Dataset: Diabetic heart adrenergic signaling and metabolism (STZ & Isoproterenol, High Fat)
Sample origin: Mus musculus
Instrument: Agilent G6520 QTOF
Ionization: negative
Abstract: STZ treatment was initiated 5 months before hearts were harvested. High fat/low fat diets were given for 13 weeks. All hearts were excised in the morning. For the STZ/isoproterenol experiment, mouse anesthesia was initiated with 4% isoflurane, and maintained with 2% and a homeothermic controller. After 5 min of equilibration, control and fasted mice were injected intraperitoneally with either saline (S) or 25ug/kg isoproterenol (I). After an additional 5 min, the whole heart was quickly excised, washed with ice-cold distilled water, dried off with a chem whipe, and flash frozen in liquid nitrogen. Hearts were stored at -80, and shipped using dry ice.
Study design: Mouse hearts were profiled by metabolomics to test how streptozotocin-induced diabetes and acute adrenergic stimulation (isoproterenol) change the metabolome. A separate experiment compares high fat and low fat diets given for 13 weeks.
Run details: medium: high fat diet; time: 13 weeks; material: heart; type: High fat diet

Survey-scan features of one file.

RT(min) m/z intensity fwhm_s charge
2.02 285.217 9.5e3 14 1
2.02 307.257 6.6e3 16 -
2.03 281.243 2.6e5 15 1
2.03 303.226 1.4e4 15 1
2.03 253.212 1.2e4 14 1
2.03 445.180 7.7e3 18 1
2.05 255.227 9.4e4 15 1
2.05 413.282 2.9e4 19 1
2.05 121.038 2.4e4 15 -
2.05 227.196 5.0e3 15 1
2.07 279.227 1.4e5 15 1
2.07 336.320 1.6e4 13 1
2.10 309.270 1.3e4 15 1
2.10 646.600 5.3e3 13 1
2.10 163.057 5.2e3 19 -
2.10 461.346 5.2e3 6 1
2.12 223.024 1.4e4 10 -
2.12 405.148 1.1e4 14 1
2.12 165.037 1.0e4 9 1
2.12 239.055 1.0e4 11 1
2.12 297.041 8.2e3 10 1
2.12 641.558 7.8e3 10 1
2.12 650.562 5.8e3 12 -
2.17 790.523 2.8e5 9 1
2.17 626.516 4.9e4 7 -
2.17 391.252 3.4e4 10 1
2.17 258.069 1.2e4 9 -
2.17 872.574 1.0e4 11 1
2.17 365.239 5.9e3 13 1
2.17 821.611 5.6e3 12 -
2.17 794.561 5.0e3 11 -
2.18 393.260 1.6e4 10 1
2.18 279.035 1.3e4 16 1
2.18 630.482 8.5e3 8 1
2.18 846.568 5.4e3 11 -
2.20 627.475 3.8e4 5 -
2.20 657.516 2.8e4 7 -
2.20 577.331 2.0e4 15 -
2.20 659.513 7.4e3 5 -
2.20 668.562 5.4e3 15 1
2.22 655.490 8.4e4 10 -
2.22 670.576 2.9e4 15 1
2.22 731.519 6.0e3 13 1
2.23 653.479 1.1e5 9 -
2.23 654.492 4.6e4 7 -
2.25 729.510 5.2e3 14 1
2.27 703.495 2.0e4 13 1
2.28 684.582 4.4e4 15 1
2.28 677.531 2.1e4 11 1
2.28 687.577 5.1e3 13 1
2.30 682.571 6.1e4 15 -
2.30 681.508 5.2e4 11 -
2.32 683.555 3.1e4 13 -
2.32 709.928 5.2e3 17 1
2.32 116.926 5.1e3 13 -
2.32 617.512 5.0e3 12 1
2.33 955.954 4.9e5 15 1
2.33 656.558 5.5e4 6 -
2.33 679.509 2.9e4 12 1
2.33 614.516 2.6e4 10 1
2.33 658.557 2.3e4 9 1
2.33 982.971 2.2e4 15 1
2.33 119.033 1.8e4 27 1
2.33 642.544 1.0e4 11 1
2.33 134.891 8.0e3 13 -
2.33 711.552 4.9e3 13 1
2.35 441.123 3.1e4 10 1
2.35 640.531 9.7e3 10 -
2.35 211.075 6.1e3 8 1
2.38 313.092 4.5e4 5 1
2.38 264.155 3.8e4 5 1
2.38 277.116 1.6e4 6 1
2.38 355.103 9.3e3 5 -
2.38 592.351 6.1e3 5 2
2.38 593.349 5.8e3 3 -
2.40 552.301 5.0e4 6 1
2.40 121.038 2.8e4 5 1
2.40 514.292 5.0e3 9 -
2.42 626.334 2.8e5 5 1
2.42 281.242 4.5e4 5 1
2.42 528.298 2.9e4 6 1
2.42 630.348 2.1e4 4 1
2.42 481.226 1.8e4 6 1
2.42 457.227 1.3e4 6 1
2.42 598.306 1.3e4 4 1
2.42 483.241 8.3e3 5 1
2.42 303.226 8.2e3 6 1
2.42 295.222 8.2e3 8 1
2.42 327.226 8.1e3 7 1
2.42 1123.651 7.1e3 8 -
2.42 513.216 6.1e3 4 -
2.42 542.314 6.1e3 5 1
2.42 1122.650 5.9e3 4 -
2.42 1149.681 5.8e3 5 1
2.42 574.304 5.4e3 6 -
2.42 253.211 5.3e3 4 -
2.43 580.345 1.7e5 6 1
2.43 578.331 1.7e5 5 1
2.43 504.299 2.4e4 8 1
2.43 506.315 2.2e4 8 1
2.43 297.237 1.9e4 7 1
2.43 433.227 1.7e4 8 1
2.43 538.339 1.4e4 6 1
2.43 295.220 7.6e3 8 1
2.43 459.241 6.8e3 11 1
2.43 1101.665 6.5e3 6 1
2.43 461.258 6.5e3 8 1
2.43 500.348 6.2e3 6 1
2.43 1075.652 5.7e3 6 1
2.43 1073.638 5.3e3 6 1
2.43 976.552 5.1e3 6 1
2.45 554.334 4.6e5 7 1
2.45 556.316 1.3e5 8 1
2.45 480.300 7.3e4 9 1
2.45 435.243 3.1e4 9 1
2.45 255.227 1.7e4 10 1
2.45 540.328 7.9e3 7 -
2.45 152.992 7.5e3 9 -
2.45 1049.642 6.9e3 7 1
2.45 269.208 6.3e3 7 1
2.45 1103.689 5.0e3 6 1
2.47 582.365 4.5e5 8 1
2.47 530.292 9.5e4 12 1
2.47 508.330 6.7e4 8 1
2.47 409.228 5.2e4 8 1
2.47 1077.677 1.3e4 7 1
2.47 494.314 1.3e4 8 -
2.47 568.348 8.8e3 8 1
2.47 1105.713 6.6e3 7 1
2.47 904.550 6.4e3 7 1
2.47 946.595 5.5e3 7 1
2.48 584.351 1.1e5 9 1
2.48 437.258 5.8e4 9 1
2.48 463.274 1.4e4 9 -
2.48 932.580 1.3e4 7 1
2.48 522.345 1.1e4 10 1
2.48 1053.641 9.5e3 9 1
2.48 960.609 8.8e3 7 1
2.48 1081.670 6.3e3 8 1
2.50 560.320 3.2e4 12 1
2.50 180.015 5.2e3 9 -
2.52 618.330 5.6e3 6 1
2.55 111.018 2.5e4 29 -
2.76 280.036 9.4e3 28 -
2.78 489.267 7.7e3 8 1
2.81 279.033 8.7e4 28 -
2.81 281.031 3.0e4 27 1
2.83 243.057 6.6e4 28 1
2.85 979.999 1.4e5 92 1
2.88 582.226 2.1e4 13 1
2.88 110.023 6.0e3 27 -
2.90 405.148 7.3e3 73 -
2.91 327.226 2.9e4 12 1
2.91 1071.524 6.7e3 9 1
2.93 524.269 8.0e5 12 1
2.93 1049.543 2.5e4 9 1
2.95 528.297 1.6e4 13 1
2.95 473.274 5.1e3 8 -
2.96 1025.542 1.3e4 10 1
2.96 522.253 6.8e3 13 1
2.96 121.028 5.3e3 11 -
2.98 421.219 6.2e5 8 1
2.98 500.269 2.2e5 13 1
2.98 303.227 1.0e4 13 1
2.98 460.275 7.5e3 13 1
3.00 1001.544 5.2e3 10 1
3.01 1003.558 5.9e3 11 1
3.01 558.228 5.2e3 17 -
3.03 462.290 5.5e4 14 1
3.03 504.299 5.4e3 15 1
3.03 1005.574 5.4e3 11 1
3.05 476.269 6.8e4 13 1
3.06 478.285 1.6e5 13 1
3.06 368.970 2.8e4 8 1
3.08 436.275 9.1e4 13 1
3.08 196.034 5.3e3 23 1
3.10 536.240 5.6e3 15 1
3.11 452.270 1.0e5 15 1
3.11 293.173 1.2e4 8 1
3.11 959.591 5.2e3 12 1
3.13 283.259 1.5e4 22 1
3.15 464.306 4.3e4 20 -
3.15 163.058 7.9e3 53 -
3.16 480.301 3.4e5 18 1
3.16 465.299 6.5e4 9 1
3.16 961.606 6.1e3 11 1
3.18 538.256 1.2e4 19 1
3.20 134.045 1.6e4 28 1
3.23 817.489 9.2e3 12 1
3.23 207.065 5.4e3 91 -
3.25 339.194 7.1e4 10 1
3.25 265.142 2.4e4 9 1
3.29 207.134 1.0e4 11 1
3.31 325.178 1.7e5 11 1
3.31 239.063 5.3e3 8 1
3.33 793.501 1.1e4 14 1
3.39 311.163 1.9e5 11 1
3.39 183.008 7.8e3 18 1
3.41 309.140 6.9e3 9 -
3.46 390.261 2.2e4 12 1
3.48 769.488 2.2e4 15 1
3.48 242.074 8.9e3 40 -
3.49 297.147 7.3e4 11 1
3.49 819.505 8.5e3 17 1
3.51 388.245 1.4e4 13 1
3.58 386.230 1.3e4 14 1
3.58 181.068 6.8e3 77 -
3.58 222.094 5.3e3 53 1
3.61 795.506 9.1e3 25 1
3.61 362.230 8.0e3 14 -
3.71 355.258 7.4e4 14 1
3.71 357.273 5.8e4 14 1
3.71 359.288 2.2e4 15 1
3.73 891.546 5.2e3 27 -
3.78 130.085 1.0e5 36 1
3.78 888.559 2.0e4 22 1
3.78 285.252 6.3e3 10 1
3.79 333.272 9.2e4 17 1
3.81 327.227 2.8e6 17 1
3.81 331.259 9.0e5 17 1
3.81 367.229 6.4e3 25 1
3.83 329.243 1.2e6 19 1
3.84 864.518 3.0e4 39 -
3.84 363.204 2.3e4 22 -
3.84 507.288 1.8e4 18 1
3.84 325.211 1.6e4 19 1
3.86 1156.774 7.6e3 16 1
3.86 509.302 6.6e3 19 1
3.88 365.211 1.4e4 23 1
3.88 385.191 5.3e3 12 -
3.89 335.288 1.5e4 19 1
3.89 867.522 6.3e3 48 -
3.89 364.208 5.7e3 21 -
3.89 319.257 5.0e3 14 1
3.94 865.523 1.6e4 43 1
3.99 303.228 3.2e6 19 1
3.99 305.243 8.8e5 20 1
3.99 307.259 6.2e5 19 1
3.99 309.275 4.1e5 19 1
3.99 771.504 3.9e4 26 1
4.02 1132.775 1.0e4 16 1
4.02 341.206 8.5e3 18 1
4.04 483.288 2.2e4 18 1
4.04 339.203 1.9e4 17 1
4.04 259.238 8.5e3 20 -
4.04 113.022 5.6e3 70 -
4.06 295.259 4.2e4 19 1
4.06 337.305 3.4e4 19 1
4.07 301.212 6.2e4 19 1
4.09 293.243 8.8e3 19 1
4.12 297.272 1.2e4 12 -
4.14 281.244 9.3e6 19 1
4.14 1110.789 2.5e4 19 1
4.14 797.519 7.0e3 25 1
4.16 215.029 5.5e4 64 -
4.16 179.052 2.3e4 30 1
4.16 461.304 1.8e4 17 1
4.16 769.490 1.8e4 23 1
4.16 377.229 1.1e4 21 1
4.17 283.259 1.8e6 18 1
4.17 790.526 2.2e5 30 1
4.17 311.288 2.9e4 24 1
4.17 585.475 7.4e3 15 1
4.17 317.217 6.6e3 9 -
4.19 793.520 1.2e4 20 -
4.19 583.461 1.1e4 13 1
4.19 89.023 5.2e3 35 -
4.21 459.289 2.2e4 14 1
4.21 1108.776 1.8e4 18 1
4.21 1086.789 1.2e4 14 1
4.22 279.229 1.0e7 17 1
4.22 187.003 1.6e4 9 1
4.22 774.529 1.3e4 23 1
4.24 269.244 6.0e4 14 1
4.24 217.027 1.9e4 65 -
4.24 581.445 7.6e3 10 1
4.24 375.217 7.0e3 18 1
4.24 315.204 7.0e3 15 1
4.26 267.228 5.7e4 12 1
4.26 766.525 3.1e4 19 1
4.26 1084.776 1.9e4 12 1
4.26 236.092 8.7e3 8 -
4.27 277.213 5.5e5 10 1
4.27 557.445 5.9e3 8 1
4.29 255.229 6.1e6 10 1
4.29 351.215 1.1e4 10 1
4.29 1060.777 8.2e3 8 1
4.31 297.239 2.8e4 8 1
4.31 265.213 8.2e3 8 1
4.31 275.196 5.3e3 12 1
4.31 435.288 4.8e3 9 -
4.32 253.213 9.5e5 10 1
4.32 1176.216 1.5e4 10 1
4.36 296.130 7.8e3 36 -
4.37 251.197 1.7e5 9 1
4.37 241.213 4.6e4 10 1
4.37 249.181 3.4e4 10 1
4.37 295.223 3.4e4 10 1
4.37 343.222 1.2e4 15 1
4.39 365.336 9.1e3 22 1
4.39 239.196 6.3e3 10 1
4.41 535.294 7.8e3 15 1
4.41 555.263 5.4e3 16 1
4.41 166.026 5.3e3 39 -
4.42 116.070 4.8e5 30 1
4.44 367.099 1.6e4 63 1
4.47 227.197 3.8e5 12 1
4.47 310.120 1.2e4 16 -
4.49 319.222 2.4e4 15 1
4.49 269.208 2.0e4 12 1
4.51 225.182 1.2e5 13 1
4.51 237.181 4.9e3 12 1
4.52 511.294 1.3e4 20 -
4.55 339.320 8.4e3 24 1
4.55 293.207 6.9e3 25 1
4.57 509.279 3.1e4 18 1
4.59 267.192 2.0e4 14 1
4.60 405.149 1.0e4 35 -
4.62 223.166 4.6e4 14 1
4.64 213.181 6.0e3 16 1
4.67 507.264 2.9e4 19 1
4.70 773.518 8.0e3 31 -
4.72 816.518 6.0e3 45 1
4.74 299.252 7.3e3 17 1
4.75 745.489 8.5e4 23 1
4.75 483.264 5.1e4 17 1
4.75 771.503 1.4e4 31 -
4.79 243.191 1.0e4 15 1
4.80 188.017 1.1e4 90 -
4.80 772.507 6.9e3 31 -
4.82 199.166 3.9e4 16 1
4.82 241.176 2.8e4 16 1
4.82 911.607 4.9e3 40 -
4.84 135.028 1.0e5 28 1
4.84 164.068 4.0e4 27 1
4.90 203.078 1.7e4 23 1
4.92 197.151 8.7e3 19 -
4.94 364.225 6.8e3 65 -
4.97 239.160 2.6e4 17 1
4.99 283.108 4.0e4 69 -
4.99 282.079 5.4e3 32 -
4.99 299.082 5.2e3 66 -
5.07 130.060 5.3e4 77 1
5.10 284.110 5.3e3 67 -
5.12 293.171 1.3e4 19 1
5.14 112.049 1.1e4 72 1
5.17 472.170 1.9e4 58 -
5.19 148.041 8.7e3 37 -
5.20 88.039 5.9e4 75 -
5.25 215.161 1.3e4 18 1
5.25 978.960 8.8e3 11 -
5.32 936.610 2.0e4 47 -
5.33 841.539 1.8e4 128 -
5.35 213.145 1.3e4 18 -
5.37 187.130 5.1e3 16 1
5.38 935.607 3.7e4 45 -
5.40 171.135 8.6e3 18 1
5.42 840.536 3.6e4 129 -
5.42 937.613 7.6e3 46 -
5.48 420.117 1.3e4 36 1
5.50 303.044 1.6e4 42 -
5.52 305.042 6.3e3 40 1
5.55 1072.615 8.6e3 38 1
5.57 267.068 3.5e5 39 1
5.62 114.054 1.2e4 48 -
5.67 325.026 9.7e3 46 -
5.68 291.162 1.1e4 40 1
5.75 864.559 4.6e4 60 1
5.77 428.170 1.3e4 31 1
5.78 152.041 5.7e3 106 1
5.80 157.120 3.9e4 19 1
5.83 866.551 2.3e4 82 1
5.91 179.052 1.4e4 75 1
5.93 207.008 5.5e3 15 1
5.93 59.013 4.9e3 93 -
6.00 220.114 5.7e3 58 -
6.00 196.070 5.3e3 64 -
6.03 747.504 8.9e4 56 1
6.03 221.075 8.4e3 22 -
6.11 187.130 1.1e4 22 1
6.20 146.079 1.9e4 65 -
6.31 379.078 1.2e4 123 -
6.43 773.520 3.2e4 64 -
6.48 377.079 3.1e4 125 -
6.54 842.537 2.6e4 141 1
6.59 848.569 5.3e3 58 -
6.68 868.556 7.3e3 105 -
6.68 869.572 5.8e3 63 -
6.69 774.527 2.7e4 131 -
6.69 766.525 2.4e4 214 1
6.69 786.494 1.4e4 55 1
6.74 775.532 1.0e4 148 -
6.83 883.519 1.4e4 56 -
6.86 857.504 8.8e3 55 -
6.91 884.522 7.3e3 57 -
7.01 817.545 1.4e4 97 -
7.11 816.542 2.7e4 98 -
7.16 819.539 1.1e4 83 -
7.17 792.521 1.8e4 77 -
7.24 820.537 5.4e3 83 -
